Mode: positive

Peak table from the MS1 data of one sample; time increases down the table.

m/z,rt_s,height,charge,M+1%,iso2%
457.225,811,1.4e1,-,-,-
514.317,811,2.3e1,-,-,-
1122.374,811,1.5e1,-,-,-
491.168,811,1.5e1,-,-,-
513.209,811,1.4e1,-,-,-
113.964,811,1.4e1,-,-,-
304.968,812,4.9e1,-,-,-
640.121,812,1.3e1,-,-,-
537.181,812,6.7e1,-,-,-
449.247,812,2.8e1,-,-,-
968.538,812,2.0e1,-,-,-
271.600,812,1.7e1,-,-,-
540.689,812,1.5e1,-,-,-
509.281,813,6.1e1,-,-,-
578.187,813,5.4e1,-,-,-
989.485,813,1.4e1,-,-,-
587.353,813,1.4e1,-,-,-
711.200,813,7.0e1,-,-,-
1022.443,813,5.4e1,1,101,-
529.372,813,4.8e1,1,45,-
1503.708,813,3.1e1,-,-,-
992.544,813,2.9e1,-,-,-
948.498,813,2.7e1,-,-,-
223.987,813,1.8e1,-,-,-
947.517,814,6.3e1,1,44,-
528.324,814,5.9e1,-,-,-
893.468,814,5.1e1,-,-,-
536.179,814,5.0e1,-,-,-
1019.444,814,3.4e1,-,-,-
300.975,814,3.2e1,-,-,-
1504.685,814,2.5e1,-,-,-
709.190,814,2.4e1,-,-,-
918.510,814,2.1e1,-,-,-
617.419,814,1.3e1,-,-,-
1083.323,814,1.2e1,-,-,-
987.493,814,6.8e1,1,54,-
304.975,814,5.8e1,-,-,-
141.984,814,4.3e1,-,-,-
713.190,814,3.3e1,-,-,-
243.886,814,1.8e1,-,-,-
1024.433,815,2.7e1,-,-,-
1018.439,815,2.2e1,-,-,-
633.401,815,2.1e1,-,-,-
338.273,815,2.1e1,-,-,-
888.516,815,2.0e1,1,70,-
987.510,815,7.0e1,-,-,-
917.521,815,4.4e1,-,-,-
467.267,815,3.1e1,-,-,-
639.121,815,3.0e1,-,-,-
101.070,815,2.2e1,-,-,-
781.320,815,2.0e1,-,-,-
269.091,815,1.9e1,-,-,-
474.276,815,1.5e1,-,-,-
693.194,815,1.4e1,-,-,-
271.092,816,6.9e1,-,-,-
711.189,816,6.2e1,-,-,-
713.201,816,3.0e1,-,-,-
540.670,816,2.1e1,-,-,-
779.308,816,2.0e1,-,-,-
989.519,816,1.3e1,-,-,-
291.107,816,1.8e1,-,-,-
452.390,816,1.4e1,-,-,-
313.260,817,4.5e1,-,-,-
291.604,817,4.1e1,-,-,-
580.204,817,2.8e1,-,-,-
543.174,817,2.2e1,-,-,-
111.118,817,1.3e1,-,-,-
973.408,817,2.4e1,-,-,-
1022.455,818,5.1e1,-,-,-
466.397,818,1.5e1,-,-,-
100.011,818,1.5e1,-,-,-
271.595,818,1.6e1,-,-,-
435.251,819,1.8e1,-,-,-
399.299,819,1.2e1,-,-,-
580.216,819,2.4e1,-,-,-
510.234,819,2.1e1,-,-,-
142.989,819,1.4e1,-,-,-
511.730,820,2.3e1,-,-,-
641.108,821,1.5e1,-,-,-
165.986,821,1.4e1,-,-,-
538.178,822,1.8e1,-,-,-
113.965,822,1.4e1,-,-,-
834.598,822,1.4e1,-,-,-
340.357,823,2.2e1,-,-,-
100.013,823,2.0e1,-,-,-
145.951,824,2.2e1,-,-,-
457.227,824,1.7e1,-,-,-
878.623,824,1.4e1,-,-,-
399.387,824,1.3e1,-,-,-
277.215,824,4.5e1,-,-,-
263.236,825,3.3e1,-,-,-
399.302,825,2.0e1,-,-,-
101.071,825,2.0e1,-,-,-
335.137,825,2.0e1,-,-,-
158.967,825,1.7e1,-,-,-
417.237,826,7.0e1,-,-,-
223.984,826,2.1e1,-,-,-
457.235,826,2.0e1,-,-,-
115.966,827,2.6e1,-,-,-
182.966,827,3.2e1,-,-,-
742.464,827,1.8e1,-,-,-
607.248,828,4.0e1,1,43,-
443.329,828,1.4e1,-,-,-
271.093,828,1.2e1,-,-,-
182.963,828,2.8e1,-,-,-
142.993,828,1.4e1,-,-,-
140.997,829,3.4e1,-,-,-
422.374,829,1.9e1,-,-,-
546.379,829,1.7e1,-,-,-
337.275,830,6.3e1,1,31,-
263.235,830,3.3e1,-,-,-
223.990,831,2.4e1,-,-,-
435.256,831,1.6e1,-,-,-
452.385,831,3.6e1,-,-,-
438.381,832,2.5e1,-,-,-
424.360,832,1.7e1,-,-,-
184.986,832,5.7e1,-,-,-
141.981,832,4.0e1,-,-,-
113.015,832,3.8e1,-,-,-
429.317,833,3.5e1,-,-,-
422.380,833,1.3e1,-,-,-
115.965,833,2.9e1,-,-,-
110.018,833,2.1e1,-,-,-
140.994,834,4.5e1,-,-,-
113.960,834,1.4e1,-,-,-
145.956,834,2.4e1,-,-,-
457.226,834,2.1e1,-,-,-
143.960,835,6.8e1,-,-,-
142.996,835,2.0e1,-,-,-
340.352,835,1.7e1,-,-,-
311.260,836,3.6e1,-,-,-
540.446,837,1.2e1,-,-,-
244.878,838,1.3e1,-,-,-
186.976,839,3.3e1,-,-,-
138.975,839,1.8e1,-,-,-
165.988,839,2.0e1,-,-,-
883.578,839,1.3e1,-,-,-
508.333,840,2.1e1,-,-,-
491.166,840,1.6e1,-,-,-
184.983,840,6.6e1,-,-,-
284.914,840,1.9e1,-,-,-
633.409,841,3.3e1,-,-,-
550.391,841,3.0e1,-,-,-
113.961,841,1.4e1,-,-,-
145.954,841,2.7e1,-,-,-
101.065,841,2.1e1,-,-,-
834.592,841,1.4e1,-,-,-
184.987,843,6.4e1,-,-,-
245.876,843,1.7e1,-,-,-
113.966,843,1.3e1,-,-,-
435.253,843,1.3e1,-,-,-
144.980,843,1.3e1,-,-,-
243.885,844,4.6e1,-,-,-
338.271,845,2.8e1,-,-,-
142.986,845,2.0e1,-,-,-
112.517,845,3.7e1,-,-,-
101.070,845,2.0e1,-,-,-
557.125,845,1.4e1,-,-,-
156.995,845,1.3e1,-,-,-
355.282,846,6.6e1,1,20,-
142.991,846,1.9e1,-,-,-
241.887,846,1.3e1,-,-,-
438.391,848,1.4e1,-,-,-
101.069,849,2.1e1,-,-,-
397.374,849,3.1e1,-,-,-
374.302,850,4.1e1,-,-,-
452.385,850,3.7e1,-,-,-
109.102,850,2.3e1,-,-,-
123.117,850,1.7e1,-,-,-
333.149,850,6.1e1,-,-,-
320.261,850,1.5e1,-,-,-
137.132,850,1.5e1,-,-,-
437.063,850,1.5e1,-,-,-
332.145,851,3.7e1,-,-,-
245.876,851,2.2e1,-,-,-
243.211,852,3.1e1,-,-,-
223.171,852,2.5e1,-,-,-
179.148,852,1.2e1,-,-,-
243.887,852,4.3e1,-,-,-
284.912,852,2.1e1,-,-,-
702.533,852,2.1e1,-,-,-
1047.605,853,3.6e1,-,-,-
101.008,853,1.3e1,-,-,-
1046.567,853,2.5e1,-,-,-
714.479,853,1.8e1,-,-,-
554.428,853,1.4e1,-,-,-
749.418,854,2.9e1,-,-,-
867.294,854,2.7e1,-,-,-
738.905,854,1.4e1,-,-,-
693.446,854,6.3e1,-,-,-
570.433,854,1.9e1,-,-,-
816.390,854,1.7e1,-,-,-
498.310,855,5.3e1,-,-,-
243.882,855,4.4e1,-,-,-
618.422,855,2.3e1,-,-,-
165.985,855,1.5e1,-,-,-
740.911,856,4.1e1,-,-,-
667.385,856,2.9e1,-,-,-
182.961,856,2.3e1,-,-,-
158.969,856,2.1e1,-,-,-
